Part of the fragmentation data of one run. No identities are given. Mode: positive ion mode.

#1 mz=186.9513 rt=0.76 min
96.9524	17
100.9311	14
114.9706	14
118.9635	15
128.9397	26
128.9709	21
129.9701	16
135.9410	17
142.9892	24
145.9306	100
163.9415	47
165.9453	18
169.9772	19
186.9552	77

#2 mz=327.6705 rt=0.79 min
150.0732	2
160.0775	7
174.0849	3
188.1264	14
206.1395	3
206.1775	2
208.1414	2
216.1031	3
225.1119	100
226.1130	4
227.1148	3
244.0862	12
262.0905	5
327.6749	19

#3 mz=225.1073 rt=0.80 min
121.0895	41
141.0208	43
160.0273	33
165.1118	32
165.1658	30
167.0376	8
169.0184	29
175.0981	22
178.0385	20
188.1260	100
189.1301	15
214.0785	26

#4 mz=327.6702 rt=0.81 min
102.0535	4
142.0197	2
188.1279	10
206.1328	7
214.0714	2
225.1115	100
226.1181	3
244.0856	9
262.0978	7

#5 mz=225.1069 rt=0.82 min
142.0149	21
159.0340	15
160.0232	17
170.0117	14
170.1205	13
173.0586	8
186.0810	19
188.1212	47
204.0832	12
206.0762	19
206.1353	31
213.0808	21
214.0764	23
225.1089	100

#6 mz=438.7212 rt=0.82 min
188.1280	8
205.0672	3
206.1381	100
207.1404	10
212.0364	4
229.1239	4
230.0458	5
242.0474	5
260.0578	19
278.0673	2
335.1254	11
390.1211	4

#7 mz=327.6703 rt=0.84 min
93.0507	3
158.1199	3
169.0174	3
174.0794	3
186.1200	3
188.1293	14
206.1365	8
209.0864	4
214.0696	4
224.8872	3
225.1113	100
226.1127	8
244.0869	7
262.0999	11

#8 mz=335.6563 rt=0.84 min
133.0950	6
153.9955	8
188.1311	27
206.1394	100
207.1409	15
212.0360	5
228.0508	5
230.0459	19
234.1010	5
242.0471	5
244.0533	5
260.0611	36
278.0715	7
279.1358	5

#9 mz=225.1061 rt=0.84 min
130.0880	66
141.0236	58
150.0591	48
160.0317	44
160.0849	16
170.1183	43
177.0385	39
183.0500	42
184.0064	49
186.0741	34
188.1252	87
196.0653	49
206.1458	53
214.0743	100

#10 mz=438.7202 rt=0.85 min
170.1188	3
188.1244	6
206.1384	100
207.1426	4
212.0368	9
228.1181	3
230.0486	4
230.1262	3
233.0995	4
242.0486	5
260.0581	17
278.0690	4
335.1283	11
390.1219	4

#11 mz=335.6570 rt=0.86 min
182.0018	5
188.1273	18
189.0903	5
206.1379	100
207.1378	33
212.0361	8
220.0619	6
230.0369	15
242.0416	7
253.0530	7
260.0572	13
261.0594	9
278.0657	12
308.0999	5

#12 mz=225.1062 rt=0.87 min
139.9883	24
142.0066	37
158.1258	50
174.0841	100
188.1264	68
191.0716	37
206.1406	40
214.0726	45

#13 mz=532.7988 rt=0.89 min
174.0781	3
188.1278	9
206.1384	5
207.1405	2
214.0737	3
216.1100	3
225.1115	100
226.1123	6
227.1089	5
244.0833	9
327.6781	76
328.1809	30
328.6751	2
329.6727	2

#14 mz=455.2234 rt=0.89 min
188.1295	9
206.1385	65
207.1431	17
228.1173	14
230.0940	20
247.1317	8
248.1049	12
251.1020	9
287.1573	9
305.1631	17
306.1672	20
325.1302	12
435.2250	100
436.2327	13

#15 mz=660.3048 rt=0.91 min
238.0543	8
250.0578	7
251.0607	9
277.1013	9
322.1134	12
324.1364	8
325.1241	16
326.1264	9
437.1762	16
453.1949	12
454.1963	18
455.1887	100
456.1901	18
457.1848	9

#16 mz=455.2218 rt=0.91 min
206.1400	43
207.1371	22
225.1100	10
228.1224	17
248.1131	26
254.0883	10
268.0677	15
305.1618	26
322.1131	14
351.6534	12
419.1555	11
435.2276	100
436.2272	61
437.1720	12

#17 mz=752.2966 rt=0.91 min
206.1390	13
211.9913	6
244.0865	6
342.0512	99
343.0445	12
344.0499	16
360.0610	40
383.0821	6
547.1393	20
547.1879	100
548.1897	21
549.1910	10
549.2436	6
549.2938	7

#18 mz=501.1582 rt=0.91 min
228.1187	25
229.0581	11
260.0573	19
261.0588	12
278.0200	22
295.1274	26
296.0307	88
297.0327	14
298.0345	40
335.1308	19
339.0580	12
465.1896	100
466.1821	30
466.2265	13

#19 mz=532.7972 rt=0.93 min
174.0783	5
188.1277	5
189.1277	2
225.1122	100
226.1141	5
227.1144	3
244.0853	8
327.6770	83
328.1795	39
328.6793	10
329.1804	2
329.6713	4

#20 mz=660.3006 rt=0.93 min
248.0610	5
250.0540	23
267.1237	8
268.0682	10
306.1184	6
322.1136	9
326.1271	5
335.1051	10
437.1731	11
453.2030	6
454.1850	9
455.1866	100
456.1924	27
457.1929	11

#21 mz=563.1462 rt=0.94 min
110.0721	27
167.9739	22
213.0519	21
227.1769	24
230.0455	23
230.0743	34
260.0598	35
262.0543	22
326.1748	22
340.0321	21
358.0251	100
359.2249	23
464.1960	23
563.1536	21

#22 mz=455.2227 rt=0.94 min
175.1023	8
206.1371	61
207.1380	15
250.0544	10
304.1071	8
305.1664	18
324.1195	9
325.1227	11
335.1014	8
435.2285	100
436.2326	28
437.1727	9
453.1814	9
453.2081	9

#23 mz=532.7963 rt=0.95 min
188.1281	4
206.1382	6
214.0735	5
225.1102	100
226.1103	6
227.1098	4
244.0828	4
262.0913	3
327.6759	80
328.1802	16
328.6792	5
329.6787	3

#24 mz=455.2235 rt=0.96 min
202.1032	13
204.0877	13
206.1376	92
206.1628	17
207.1414	55
228.1279	18
248.1020	13
250.0487	14
279.0963	14
305.1686	31
306.1619	14
330.1719	14
435.2267	100
436.2279	39

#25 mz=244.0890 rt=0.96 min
132.1004	100
184.1483	53
197.1255	62

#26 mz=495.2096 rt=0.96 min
188.0179	14
206.1374	45
214.0675	15
226.0873	22
244.0880	37
262.0855	14
275.1022	13
289.1816	29
290.0905	32
347.1499	13
374.1343	17
413.1957	14
416.2803	16
449.2098	100

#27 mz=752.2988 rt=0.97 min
211.9824	5
238.9895	6
243.0498	6
244.0882	12
342.0523	93
343.0617	16
360.0582	17
360.0906	7
430.0593	7
547.1862	100
547.2668	8
548.1914	19
549.1720	9
750.3520	5

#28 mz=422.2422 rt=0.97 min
171.1197	6
198.0945	9
206.1367	45
206.9531	6
216.1103	9
217.1232	100
218.1233	31
228.1035	11
276.1534	18
303.1934	9
319.6927	28
320.6879	24
341.1741	8
358.1772	10

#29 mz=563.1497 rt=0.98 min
184.0050	36
188.1247	27
206.1391	21
227.1791	23
230.0437	25
260.0540	22
278.0679	31
358.0281	100
359.0387	22
464.1891	24
465.1922	40
465.2238	23
489.1334	22
516.2382	24

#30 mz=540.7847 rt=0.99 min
102.0521	3
188.1260	8
206.1378	100
207.1416	6
230.0452	5
242.0523	6
243.0264	3
260.0536	14
278.0697	3
335.1256	17
335.6663	9
390.1105	5
465.1863	46
466.1910	10

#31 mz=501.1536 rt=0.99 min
150.1329	9
188.1253	11
205.0634	10
228.1181	25
242.0448	14
260.0601	28
261.0641	9
276.0218	11
278.0175	9
278.0648	8
296.0313	10
335.1305	12
465.1817	100
466.1942	14

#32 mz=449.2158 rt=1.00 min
110.9790	5
132.0999	3
206.1405	25
228.1179	8
244.0939	100
245.1002	21
246.1051	6
273.1571	6

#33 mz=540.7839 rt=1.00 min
202.0513	5
205.0602	9
206.1393	100
212.0356	7
230.0461	18
260.0576	16
317.1190	6
335.1279	15
336.1753	7
336.6667	6
390.1287	6
465.1872	43
466.2034	14
467.1920	7

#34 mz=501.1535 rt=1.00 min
172.0118	20
188.1312	23
210.0489	16
212.0401	14
259.0591	24
260.0625	22
278.0182	13
293.1374	13
295.1309	45
296.0377	63
297.0309	15
335.1303	40
465.1890	100
466.1941	33

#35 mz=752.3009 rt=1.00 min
211.9945	7
244.0902	13
268.0018	7
324.0373	9
333.1930	6
342.0544	75
343.0524	8
360.0656	17
383.0857	8
392.1001	8
481.2234	8
547.1879	100
548.1937	13
549.2205	6

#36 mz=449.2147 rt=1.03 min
213.0443	2
228.1151	7
229.1456	8
241.1241	7
244.0925	100
244.2225	9
245.0928	12
246.0899	14
247.1110	13
263.1272	4
298.0438	5
374.1390	5

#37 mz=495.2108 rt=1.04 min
159.0755	15
214.0755	25
244.0841	60
251.1611	11
262.0953	68
290.0909	44
291.0844	12
308.1035	23
319.1515	22
345.1423	11
374.1441	20
375.1482	11
449.2148	100
495.2156	10

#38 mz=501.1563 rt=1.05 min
172.0057	26
188.1293	43
189.1348	27
200.0548	18
206.1378	28
252.0656	18
260.0580	37
261.0638	33
278.0440	19
283.0718	22
296.0378	50
298.0426	19
335.1238	47
465.1927	100

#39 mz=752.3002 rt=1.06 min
206.1316	10
226.0724	9
244.0846	10
288.1846	9
324.0403	12
342.0525	100
343.0678	28
360.0645	35
423.1000	9
474.9951	12
511.0604	10
547.1870	92
548.1915	49
549.1841	11

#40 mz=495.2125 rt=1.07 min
214.0732	31
226.0747	15
244.0841	82
245.0910	18
262.0936	44
272.0793	20
290.0889	63
290.1577	16
291.0957	23
319.1564	15
374.1551	49
449.1407	15
449.2145	100
450.2322	24

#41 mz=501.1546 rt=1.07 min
205.0647	13
213.0470	10
228.1218	37
229.1240	10
260.0560	14
294.0378	18
296.0351	70
296.1006	11
297.0416	18
298.0317	25
301.0839	13
464.1878	11
465.1929	100
466.1948	13

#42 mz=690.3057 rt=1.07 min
214.0748	32
244.0848	68
262.0991	9
298.0722	10
318.0810	11
340.0944	13
374.1474	63
449.2107	81
450.2258	14
465.2096	10
485.1972	100
486.2035	23
487.1880	41
488.1667	12

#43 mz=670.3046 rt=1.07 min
242.0441	31
245.0825	9
260.0542	13
278.0639	12
353.0371	11
371.0374	10
390.1255	10
464.1566	20
464.1914	9
465.1370	11
465.1841	100
466.1986	21
487.1872	11
622.0484	10

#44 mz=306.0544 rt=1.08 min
129.9788	37
141.9958	32
157.9897	30
171.9995	44
206.1541	28
240.0318	24
249.0043	28
260.0539	81
277.9107	25
278.0686	100
289.1197	19
300.0686	20
301.0796	23
304.0671	24

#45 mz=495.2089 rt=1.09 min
205.0942	16
226.0776	16
229.1190	16
232.0886	12
244.0873	40
262.0953	18
280.1094	16
290.0948	63
291.0869	15
331.1102	12
374.1549	14
375.1412	12
449.2162	100
450.2160	22

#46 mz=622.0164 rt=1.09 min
225.9297	57
244.9743	80
266.9157	80
283.1309	64
293.8769	71
309.9610	81
331.9465	77
390.1143	58
413.9686	100
455.9910	74
480.0072	54
519.0126	65
519.9948	74
619.0693	64

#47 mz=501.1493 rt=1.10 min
185.9838	24
188.1252	32
204.0053	26
228.1173	100
244.0271	22
253.0559	23
258.0619	29
260.0588	56
298.0292	39
453.0124	34
465.1794	32
480.1620	22
485.1289	28
498.2246	26

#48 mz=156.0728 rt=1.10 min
108.9119	11
156.0763	100

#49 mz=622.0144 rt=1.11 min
206.1043	52
229.9288	46
246.9178	31
254.9276	36
263.9376	48
265.9452	33
311.9873	57
328.9527	48
332.9648	55
351.9577	61
393.9637	38
418.1331	41
476.9779	40
540.0107	100

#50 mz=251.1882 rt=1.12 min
102.0465	4
170.1278	3
175.0339	3
188.1255	13
206.1372	100
206.2378	3
207.1396	17
208.1403	6
235.1191	4

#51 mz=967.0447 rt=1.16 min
167.9408	3
229.9141	3
321.9312	4
360.9452	3
390.1076	2
433.9397	2
677.9734	5
761.9675	3
764.0967	3
789.9893	10
921.8284	3
922.0118	100
923.0149	20
924.0219	5

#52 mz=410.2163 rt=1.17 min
168.0592	10
188.0666	28
204.0833	9
204.1617	9
205.0974	40
206.1370	100
207.1413	14
227.0962	9
254.1186	7
284.2155	11
320.9434	13
357.0388	10
364.1138	12
375.9177	9

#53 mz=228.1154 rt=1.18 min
96.0811	25
115.0346	44
118.0821	23
118.9449	37
169.9540	33
181.0898	19
183.1131	100
212.0535	29
218.9821	27
225.1761	14

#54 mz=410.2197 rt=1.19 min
188.0692	12
205.0991	24
206.1407	100
206.1879	8
207.1409	11
247.1546	6
284.2088	16
378.0511	9

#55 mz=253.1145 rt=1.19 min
97.1044	32
105.0584	33
127.1427	32
136.1073	20
166.0872	73
173.0687	25
195.0723	28
206.1464	43
207.1144	51
207.1378	41
235.1057	24
251.0045	16
253.1136	100

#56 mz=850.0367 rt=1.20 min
228.1213	58
229.1227	21
275.9138	26
379.9521	23
409.0313	18
419.8471	24
451.9558	18
472.0194	30
554.1671	17
624.1292	19
644.2753	24
807.9433	17
808.0032	100
808.1856	25

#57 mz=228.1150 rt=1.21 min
97.1023	34
106.0478	31
116.0733	15
129.1019	44
146.0636	44
155.1158	28
165.1389	39
183.1127	100
183.1563	24
184.0932	29
204.9776	44
205.9567	19
209.1512	28
211.1024	39

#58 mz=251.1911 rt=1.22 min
120.0784	11
166.0902	9
166.0998	12
186.9212	11
205.1285	10
206.1391	100
207.1445	27
208.1513	14
233.0674	13

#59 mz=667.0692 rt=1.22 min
152.0583	11
228.1197	10
246.9223	10
291.0574	14
296.9371	10
311.9379	11
336.9573	10
447.9590	10
475.9962	10
478.9821	12
520.8998	10
537.1071	10
622.0278	100
623.0461	24

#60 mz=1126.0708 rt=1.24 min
188.0698	89
205.0978	100
206.0996	26
208.0927	19
228.1196	21
519.1637	16
547.0244	18
602.8336	19
684.1325	16
816.2102	18
820.0959	17
849.5043	18
922.0119	79
944.0519	17

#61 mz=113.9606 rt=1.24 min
87.0487	100

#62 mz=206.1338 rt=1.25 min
76.0744	2
102.0541	2
118.0677	2
144.0812	4
146.0604	14
159.0900	4
170.0594	4
170.1194	2
188.0706	100
188.1288	7
189.0742	11

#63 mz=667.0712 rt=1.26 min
189.0900	9
225.9225	14
247.9929	12
269.0361	12
325.1106	8
348.9000	14
352.9178	15
461.1689	21
469.0334	10
482.9380	11
540.0224	11
598.5379	10
622.0346	100
623.0229	22

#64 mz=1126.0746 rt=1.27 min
188.0712	55
205.0974	100
206.1039	20
208.1079	9
228.1185	10
743.4147	10
797.7807	7
922.0106	26
923.0304	10
923.1014	7
923.9913	7
1005.5432	11
1012.0886	7
1018.6027	8

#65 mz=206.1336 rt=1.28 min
76.0758	4
146.0595	11
159.0908	3
170.0576	2
188.0705	100
188.1264	8
189.0734	14

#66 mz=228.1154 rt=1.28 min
115.0880	17
116.0684	22
116.0942	19
118.0834	100
120.0632	10
132.1079	24
148.9088	19
182.9825	22
183.1127	60
183.1378	26
211.1010	16
224.1388	22

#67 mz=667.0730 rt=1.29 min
118.0637	10
228.1184	17
265.0298	6
354.0241	6
427.0648	7
477.9890	5
495.9907	6
518.0019	5
539.9929	5
540.0302	10
573.8649	6
622.0293	100
623.0222	14
649.8371	5

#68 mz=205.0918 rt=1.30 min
76.0774	3
102.0531	3
144.0790	3
146.0587	16
170.0611	2
188.0700	100
188.1286	7
189.0728	7

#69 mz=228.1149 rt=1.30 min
86.0928	2
116.0738	11
117.8387	6
118.0881	8
183.1139	4
204.9595	5
209.1640	6
228.1180	100

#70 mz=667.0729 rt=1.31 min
182.0779	9
227.0811	10
228.1165	12
252.9340	9
265.9418	9
280.9424	13
336.9906	13
458.8958	10
485.0536	13
559.0118	9
622.0256	100
623.0287	21
623.0625	14
625.0272	11

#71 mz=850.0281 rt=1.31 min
228.1145	58
240.0608	19
244.0944	22
339.9424	19
365.0983	17
573.0721	17
675.9595	26
712.1451	21
780.7699	17
785.5442	20
805.0669	16
808.0152	100
809.0105	33
850.0345	23

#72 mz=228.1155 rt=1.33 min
96.0789	8
115.0787	2
116.0684	20
118.0848	12
163.9857	8
169.0858	6
183.1218	22
183.1423	11
191.1813	7
211.1111	12
228.1184	100

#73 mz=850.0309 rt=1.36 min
316.8180	15
368.0854	18
433.0092	16
543.9537	13
604.0618	16
607.0026	14
655.9940	13
667.1841	18
676.9846	13
698.2905	17
740.9377	14
745.6826	15
807.9916	100
850.0329	23

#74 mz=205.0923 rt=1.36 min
118.0660	2
144.0788	3
146.0597	17
159.0924	3
170.1186	2
188.0704	100
189.0736	10

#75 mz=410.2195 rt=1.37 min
136.0733	14
142.0220	17
146.0582	19
170.1189	21
188.0701	66
189.0751	13
205.0922	41
206.0960	28
206.1375	100
207.1576	22
228.1006	3
299.2318	20
363.3057	9
390.9762	13

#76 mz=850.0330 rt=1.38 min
142.9475	24
228.1161	49
304.9218	23
342.0485	22
449.9574	22
543.9769	30
592.0247	27
628.7336	24
675.9747	20
680.8146	21
695.9852	26
807.9977	100
809.0099	24
850.0404	79

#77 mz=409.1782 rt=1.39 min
102.0568	4
182.0792	12
188.0690	20
195.1272	10
205.0969	73
206.1387	100
221.9772	6
283.0451	9
327.0893	18
357.6811	18
359.2466	13
363.1544	10
365.0748	8
391.1931	6

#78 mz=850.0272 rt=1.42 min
205.0954	16
227.0914	18
229.1221	22
246.9229	15
468.9462	25
491.1039	16
563.0963	19
567.8209	14
642.1340	16
654.9728	28
655.9761	20
675.9738	21
761.8689	16
808.0071	100

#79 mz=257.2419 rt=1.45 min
231.0589	16
238.2277	19
241.1911	15
257.2459	100

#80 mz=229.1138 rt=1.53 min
87.1008	27
116.0687	67
138.0935	21
170.1586	18
183.1108	100
184.1194	27
186.9544	18
188.9243	20
227.0504	10

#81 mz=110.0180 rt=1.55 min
78.0014	34
89.5063	100
98.5147	59

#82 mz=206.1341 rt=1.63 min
102.0547	58
119.9948	18
142.1208	27
170.1162	26
188.0708	20
188.1290	100
189.0728	29
189.1275	23
194.0702	28

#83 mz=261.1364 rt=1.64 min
121.0817	95
167.0882	100

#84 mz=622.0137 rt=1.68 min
204.0804	32
265.9487	32
266.0312	35
274.1042	41
274.9302	41
309.0022	48
351.9454	34
391.9805	41
413.9781	65
457.9855	71
471.9890	37
477.9900	60
539.9933	100
541.0067	59

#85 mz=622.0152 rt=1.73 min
208.0954	52
212.9161	43
226.9763	39
228.9151	50
243.9394	39
247.9713	45
270.9194	44
293.9219	42
375.0351	40
413.9827	41
426.8657	55
434.9737	42
455.9789	38
540.0049	100

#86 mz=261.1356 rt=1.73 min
86.0943	18
97.1060	13
132.0965	42
138.0898	19
142.0347	17
144.0832	18
159.0941	14
160.9226	22
198.1078	22
203.0784	12
215.1360	15
243.0901	15
245.0972	17
261.1347	100

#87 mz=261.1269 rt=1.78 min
120.0795	11
129.1021	6
132.1029	10
190.9530	6
207.1349	4
210.9885	7
219.9384	5
225.1136	6
236.1153	6
245.0881	8
261.1299	100

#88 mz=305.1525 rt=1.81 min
86.0933	13
112.0506	17
121.1016	21
189.0252	14
202.0551	9
210.9100	8
241.1821	13
268.9028	19
305.1552	100

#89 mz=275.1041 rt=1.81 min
125.1320	42
144.0830	90
163.1118	96
188.1285	45
193.9764	72
217.0382	100
235.1716	68
255.8890	92
265.1305	87

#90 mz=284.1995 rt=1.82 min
89.0637	11
103.0738	8
141.1620	10
153.1074	7
177.1125	15
182.0772	6
195.1205	6
199.1476	6
221.1014	7
221.1330	6
228.1121	5
239.1485	100
249.2040	5
267.1194	5

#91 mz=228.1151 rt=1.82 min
101.9660	81
109.0618	29
116.0692	53
117.0714	90
132.8953	59
149.9277	34
175.1678	52
207.0006	55
209.2065	100

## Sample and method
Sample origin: Homo sapiens
Acquired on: maXis
Study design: Skin swab extracts from human subjects, including lesions, were analysed by LC-MS/MS for untargeted metabolomics. Swabs were arranged on two plates, with blanks, pooled QCs, saline and lotion controls.
Preparation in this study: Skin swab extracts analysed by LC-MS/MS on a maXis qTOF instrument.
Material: skin swab extract
Dataset: skin swabs
Tags: skin swabs, lesions
